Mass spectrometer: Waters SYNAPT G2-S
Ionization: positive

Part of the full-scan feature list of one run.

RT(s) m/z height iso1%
343 131.086 1.2e2 -
343 179.127 1.1e2 -
343 286.897 9.1e1 -
343 304.894 9.0e1 -
344 281.099 2.5e2 -
344 157.045 2.3e2 -
344 232.909 1.6e2 -
344 274.881 1.5e2 -
344 269.915 1.1e2 -
344 159.013 1.0e2 -
346 167.019 1.5e2 -
346 192.980 1.4e2 -
346 226.924 1.4e2 -
346 207.986 1.3e2 -
346 292.889 1.3e2 -
346 218.941 1.2e2 -
346 104.963 1.1e2 -
346 172.941 1.1e2 -
346 282.902 1.0e2 -
347 244.935 2.2e2 -
347 212.920 2.0e2 -
347 250.963 1.5e2 -
347 141.935 1.2e2 -
347 179.912 1.2e2 -
347 288.925 1.1e2 -
347 213.888 9.7e1 -
347 179.990 8.4e1 -
347 282.882 8.2e1 -
348 175.971 1.6e2 -
348 184.930 1.4e2 -
348 213.161 1.3e2 -
348 139.962 1.2e2 -
348 139.050 9.6e1 -
348 286.848 9.5e1 -
348 108.959 8.7e1 -
348 284.890 8.5e1 -
349 153.003 1.5e2 -
349 300.873 1.2e2 -
349 391.283 1.2e2 -
349 293.109 1.2e2 -
349 228.874 1.2e2 -
349 150.969 1.1e2 -
349 154.977 9.7e1 -
349 132.980 9.7e1 -
349 162.969 9.6e1 -
350 198.958 2.6e2 -
350 130.008 1.1e2 -
350 258.149 8.4e1 -
351 185.115 1.1e2 -
351 192.137 1.1e2 -
351 208.954 1.0e2 -
351 176.970 1.0e2 -
351 152.905 8.4e1 -
352 172.953 1.9e2 -
352 190.997 1.8e2 -
352 318.052 1.0e2 -
352 112.968 9.4e1 -
353 216.941 2.7e2 -
353 280.869 2.3e2 -
353 195.910 1.4e2 -
353 154.984 1.2e2 -
353 141.071 1.2e2 -
355 170.925 1.5e2 -
355 203.015 1.4e2 -
355 365.104 1.4e2 -
355 211.938 1.1e2 -
355 182.981 1.0e2 -
355 212.901 8.9e1 -
355 193.943 8.8e1 -
355 264.873 8.3e1 -
356 168.954 1.2e2 -
356 245.865 9.3e1 -
356 216.926 8.0e1 -
357 197.921 2.2e2 -
357 298.881 1.3e2 -
357 156.077 1.3e2 -
357 269.919 1.2e2 -
357 318.870 1.2e2 -
357 278.836 1.1e2 -
357 114.948 1.1e2 -
357 208.881 8.6e1 -
357 236.945 8.0e1 -
358 172.989 1.5e2 -
358 210.949 1.4e2 -
358 198.924 1.2e2 -
358 262.083 1.0e2 -
358 192.910 9.7e1 -
359 190.945 1.4e2 -
359 193.907 9.2e1 -
360 225.131 2.2e2 -
360 132.979 1.1e2 -
360 278.836 1.1e2 -
360 252.143 1.0e2 -
361 206.916 2.2e2 -
361 144.960 1.0e2 -
361 232.958 1.0e2 -
362 203.003 2.1e2 -
362 118.943 1.5e2 -
362 274.895 1.1e2 -
362 200.972 9.9e1 -
362 121.064 9.3e1 -
362 185.894 8.2e1 -
364 190.995 2.4e2 -
364 224.927 1.2e2 -
364 290.889 1.2e2 -
364 176.986 1.1e2 -
364 114.948 1.1e2 -
364 104.963 1.0e2 -
364 117.946 9.8e1 -
364 258.904 8.4e1 -
365 204.946 2.1e2 -
365 190.985 1.6e2 -
365 256.897 1.3e2 -
365 192.918 9.3e1 -
365 128.895 8.4e1 -
365 270.886 8.1e1 -
366 189.988 1.8e2 -
366 212.936 1.3e2 -
366 238.942 9.5e1 -
366 250.918 9.4e1 -
366 230.867 8.9e1 -
366 134.974 8.3e1 -
367 174.932 1.4e2 -
367 232.926 1.3e2 -
367 355.070 1.1e2 -
367 172.994 1.1e2 -
368 185.006 2.0e2 -
368 193.131 1.8e2 -
368 182.981 1.4e2 -
368 242.924 1.1e2 -
368 164.931 1.0e2 -
368 112.053 9.6e1 -
368 320.900 9.0e1 -
368 140.979 8.5e1 -
369 292.891 1.4e2 -
369 161.133 1.3e2 -
369 246.109 1.1e2 -
369 172.975 1.0e2 -
369 266.889 9.9e1 -
370 162.937 2.5e2 -
370 209.980 1.6e2 -
370 218.937 1.4e2 -
370 266.135 1.3e2 -
370 269.917 1.2e2 -
370 190.943 1.1e2 -
370 278.832 1.1e2 -
370 177.912 9.2e1 -
370 237.946 8.8e1 -
370 120.011 8.5e1 -
371 250.160 3.0e2 -
371 171.014 1.0e2 -
371 178.949 1.0e2 -
371 122.973 8.7e1 -
372 182.961 1.7e2 -
372 391.286 1.4e2 -
372 254.868 1.2e2 -
372 278.896 1.1e2 -
372 258.896 1.1e2 -
372 179.910 8.9e1 -
372 229.894 8.0e1 -
373 172.987 1.8e2 -
373 130.007 1.0e2 -
373 194.943 1.0e2 -
373 182.974 9.9e1 -
373 116.965 9.2e1 -
373 134.919 8.2e1 -
374 203.054 2.1e2 -
374 194.924 1.8e2 -
374 276.909 1.6e2 -
374 270.916 1.4e2 -
374 192.982 1.2e2 -
374 293.110 1.1e2 -
374 286.887 1.0e2 -
374 274.918 9.3e1 -
374 150.970 8.6e1 -
375 229.140 2.3e2 -
375 193.941 1.5e2 -
375 139.050 1.3e2 -
375 196.933 1.0e2 -
375 264.896 1.0e2 -
375 190.874 9.2e1 -
376 202.895 3.2e2 -
376 154.981 1.4e2 -
376 268.922 1.3e2 -
376 117.946 9.0e1 -
376 111.968 8.9e1 -
377 152.980 2.2e2 -
377 144.998 1.7e2 -
377 172.990 1.7e2 -
377 185.114 1.0e2 -
377 235.169 9.4e1 -
377 208.911 8.8e1 -
378 198.919 1.4e2 -
378 232.909 1.3e2 -
378 136.954 9.7e1 -
379 212.963 2.2e2 -
379 140.967 2.1e2 -
379 132.979 1.3e2 -
379 179.990 1.2e2 -
379 179.125 1.1e2 -
379 371.101 1.1e2 -
379 127.979 9.7e1 -
379 204.932 9.7e1 -
379 240.890 8.0e1 -
381 246.902 2.3e2 -
381 191.917 1.9e2 -
381 207.985 1.3e2 -
381 179.918 1.2e2 -
381 174.933 1.2e2 -
381 158.960 9.4e1 -
382 190.946 1.2e2 -
382 309.202 1.2e2 -
382 159.946 1.1e2 -
382 172.974 1.1e2 -
382 160.974 9.8e1 -
382 128.951 8.2e1 -
383 180.974 1.6e2 -
383 203.005 1.4e2 -
383 256.889 1.2e2 -
383 193.906 1.1e2 -
383 162.968 9.6e1 -
383 198.931 9.0e1 -
383 185.910 7.9e1 -
384 264.911 1.3e2 -
384 136.989 1.3e2 -
384 297.083 9.3e1 -
384 157.084 9.3e1 -
384 273.886 8.9e1 -
384 318.052 8.8e1 -
384 187.001 8.3e1 -
385 210.935 2.8e2 -
385 137.964 1.6e2 -
385 192.939 1.4e2 -
385 131.086 1.3e2 -
385 132.102 1.3e2 -
385 164.970 1.2e2 -
385 293.106 1.1e2 -
385 228.945 8.1e1 -
386 230.929 1.4e2 -
386 130.008 1.4e2 -
386 272.930 1.3e2 -
386 414.269 1.3e2 -
386 171.013 1.2e2 -
386 213.932 9.9e1 -
386 141.071 9.2e1 -
386 218.105 9.0e1 -
386 134.060 8.5e1 -
386 252.144 8.4e1 -
387 130.159 2.2e2 -
387 299.291 1.2e2 -
387 262.860 1.0e2 -
387 192.978 8.4e1 -
387 176.970 8.0e1 -
388 188.924 1.5e2 -
388 210.950 1.4e2 -
388 242.922 1.1e2 -
388 155.154 1.1e2 -
388 152.903 7.9e1 -
390 220.935 1.5e2 -
390 154.932 1.3e2 -
390 115.965 9.5e1 -
390 168.954 8.2e1 -
391 116.972 2.3e2 -
391 284.894 1.3e2 -
391 282.221 1.3e2 -
391 185.005 1.3e2 -
391 119.086 1.1e2 -
391 166.945 1.1e2 -
392 276.910 1.7e2 -
392 172.984 1.5e2 -
392 121.065 1.2e2 -
392 200.948 1.1e2 -
392 195.923 1.1e2 -
392 138.972 1.1e2 -
392 246.887 9.5e1 -
393 274.895 1.3e2 -
393 248.954 1.0e2 -
393 193.003 9.5e1 -
393 114.091 9.0e1 -
393 212.949 8.5e1 -
394 111.011 2.4e2 -
394 276.906 1.6e2 -
394 197.923 1.3e2 -
394 246.109 1.2e2 -
394 135.942 1.2e2 -
394 282.047 7.9e1 -
395 125.026 1.1e2 -
395 300.873 1.1e2 -
395 210.168 9.5e1 -
395 169.926 9.2e1 -
395 212.936 8.7e1 -
395 130.965 7.9e1 -
396 318.866 1.2e2 -
396 220.908 8.5e1 -
396 139.963 8.3e1 -
397 172.986 1.4e2 -
397 178.948 1.4e2 -
397 203.016 8.7e1 -
397 104.964 8.2e1 -
397 152.930 8.0e1 -
399 214.918 2.3e2 -
399 280.872 2.0e2 -
399 186.923 1.7e2 -
399 194.910 1.3e2 -
399 120.023 1.1e2 -
399 256.898 9.9e1 -
399 140.979 9.5e1 -
399 176.977 9.3e1 -
399 197.152 9.3e1 -
399 198.970 8.3e1 -
399 160.975 8.2e1 -
400 190.945 1.3e2 -
400 185.029 1.3e2 -
400 220.905 1.2e2 -
400 282.906 1.1e2 -
400 381.120 1.1e2 -
400 190.874 1.0e2 -
401 194.940 1.4e2 -
401 272.880 1.0e2 -
402 176.981 1.3e2 -
402 150.968 1.2e2 -
402 258.951 1.1e2 -
402 112.968 1.0e2 -
402 294.917 9.8e1 -
402 245.076 9.2e1 -
403 153.004 1.2e2 -
403 166.945 9.9e1 -
403 278.906 8.2e1 -
404 192.940 2.4e2 -
405 248.899 1.5e2 -
405 140.959 1.5e2 -
405 276.908 1.4e2 -
405 264.913 1.2e2 -
405 208.133 8.6e1 -
406 182.958 1.4e2 -
406 195.912 1.2e2 -
406 218.938 1.1e2 -
406 232.926 9.3e1 -
406 298.882 9.2e1 -
406 248.941 8.9e1 -
408 162.100 2.2e2 -
408 114.967 1.8e2 -
408 190.987 1.6e2 -
408 141.935 1.4e2 -
408 391.283 1.3e2 -
408 371.101 1.2e2 -
408 150.991 1.2e2 -
408 237.944 1.0e2 -
408 146.996 1.0e2 -
408 138.972 9.8e1 -
409 198.921 1.5e2 -
409 131.930 1.2e2 -
409 252.143 1.1e2 -
409 211.944 9.8e1 -
409 164.930 9.1e1 -
409 166.929 8.4e1 -
409 185.969 8.2e1 -
410 194.941 1.1e2 -
410 139.988 8.9e1 -
411 214.916 1.9e2 -
411 270.917 1.3e2 -
411 198.918 1.1e2 -
411 192.980 1.0e2 -
411 184.941 9.9e1 -
411 128.986 9.5e1 -
411 152.904 8.5e1 -
411 117.945 8.0e1 -
412 200.972 1.6e2 -
412 262.862 1.2e2 -
412 160.916 1.2e2 -
412 272.884 9.9e1 -
412 136.939 9.8e1 -
412 210.113 8.4e1 -
413 281.050 4.3e2 -
413 133.065 2.9e2 -
413 223.064 2.3e2 -
413 355.068 1.6e2 -
413 173.133 8.1e1 -
414 299.061 2.1e2 -
414 191.085 1.4e2 -
414 192.945 1.3e2 -
414 191.919 1.2e2 -
414 116.965 1.1e2 -
414 275.889 1.0e2 -
414 128.951 9.2e1 -
414 217.939 8.2e1 -
415 188.924 1.3e2 -
415 164.969 1.2e2 -
415 150.026 1.2e2 -
415 207.986 1.2e2 -
415 300.869 9.3e1 -
415 264.872 9.0e1 -
415 193.905 9.0e1 -
415 122.974 8.5e1 -
415 125.026 8.2e1 -
415 240.887 8.0e1 -
416 200.980 2.5e2 -
416 272.879 1.6e2 -
416 194.909 1.4e2 -
416 220.939 1.1e2 -
